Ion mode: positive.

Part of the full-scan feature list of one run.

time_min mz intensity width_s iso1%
15.13 145.959 5.0e1 16 -
15.14 141.982 1.0e2 16 -
15.14 112.015 4.5e2 52 -
15.14 139.988 1.9e2 41 -
15.15 143.961 1.1e2 43 -
15.15 182.962 6.3e1 6 -
15.18 111.521 1.5e2 46 -
15.20 111.016 8.1e2 61 -
15.23 101.508 4.5e1 41 -
15.24 243.885 1.1e2 42 -
15.24 112.517 9.4e1 40 -
15.25 145.956 4.6e1 4 -
15.25 313.274 4.4e1 8 -
15.26 100.508 2.3e2 51 -
15.28 141.987 7.2e1 5 -
15.29 100.012 6.3e1 44 -
15.30 144.985 5.5e1 6 -
15.31 140.994 7.9e1 27 -
15.31 145.959 5.0e1 10 -
15.34 223.990 6.1e1 17 -
15.35 186.982 4.9e1 8 -
15.36 182.965 7.6e1 33 -
15.41 145.954 4.8e1 4 -
15.42 564.545 4.8e1 16 -
15.43 245.883 4.5e1 8 -
15.43 284.912 4.5e1 8 -
15.48 112.516 7.4e1 23 -
15.51 141.980 7.9e1 6 -
15.51 186.980 5.7e1 12 -
15.53 580.567 4.4e1 3 -
15.53 566.563 4.3e1 9 -
15.58 143.960 8.1e1 20 -
15.60 550.531 4.6e1 9 -
15.61 580.579 4.7e1 6 -
15.61 566.568 4.6e1 4 -
15.66 184.988 8.1e1 11 -
15.66 564.550 4.9e1 7 -
15.67 338.341 1.9e2 11 28
15.67 141.986 5.1e1 5 -
15.67 580.571 4.6e1 5 -
15.68 384.347 8.4e1 7 -
15.68 592.572 4.5e1 4 -
15.69 406.332 9.6e1 10 -
15.72 552.549 5.0e1 8 -
15.72 758.470 4.9e1 5 -
15.72 223.990 4.6e1 5 -
15.73 763.444 5.9e1 4 -
15.74 182.961 5.6e1 7 -
15.74 406.327 5.0e1 10 -
15.74 594.597 4.4e1 5 -
15.74 562.536 4.3e1 5 -
15.76 566.562 5.5e1 14 -
15.77 182.966 6.0e1 3 -
15.78 100.011 4.4e1 15 -
15.80 395.224 5.3e1 3 27
15.80 594.585 4.6e1 4 -
15.80 568.572 4.5e1 8 -
15.84 590.563 4.4e1 19 -
15.85 243.889 5.1e1 4 -
15.89 182.965 4.8e1 7 -
15.90 184.986 6.4e1 7 -
15.91 576.549 4.6e1 16 -
15.93 143.959 6.0e1 6 -
15.95 140.995 4.4e1 7 -
15.96 284.297 9.1e1 6 -
15.97 580.585 5.7e1 5 -
15.98 182.963 5.1e1 6 -
16.01 184.988 6.0e1 14 -
16.02 310.311 4.1e2 5 28
16.04 143.960 5.0e1 11 -
16.05 566.558 5.0e1 24 -
16.06 144.985 6.9e1 8 -
16.07 606.584 5.5e1 5 -
16.07 582.587 4.3e1 4 -
16.08 243.885 5.0e1 12 -
16.09 338.348 6.3e1 4 -
16.09 568.573 4.8e1 6 -
16.10 578.564 5.4e1 8 -
16.10 552.552 4.9e1 7 -
16.15 338.342 6.7e1 4 -
16.16 606.589 4.9e1 11 -
16.17 336.325 1.4e2 4 -
16.17 552.548 4.4e1 7 -
16.18 620.605 4.4e1 8 -
16.20 592.577 5.1e1 9 -
16.22 146.979 4.3e1 3 -
16.24 338.343 7.2e1 5 -
16.27 620.613 4.4e1 8 -
16.28 564.548 4.9e1 11 -
16.28 578.555 4.5e1 2 -
16.32 578.568 4.3e1 7 -
16.35 184.986 5.4e1 15 -
16.35 580.580 4.3e1 5 -
16.40 338.341 6.7e1 8 -
16.45 580.573 4.7e1 7 -
16.45 606.597 4.4e1 13 -
16.46 611.188 4.5e1 3 -
16.49 610.183 1.2e2 10 -
16.52 611.187 6.9e1 4 -
16.61 101.071 1.5e2 86 -
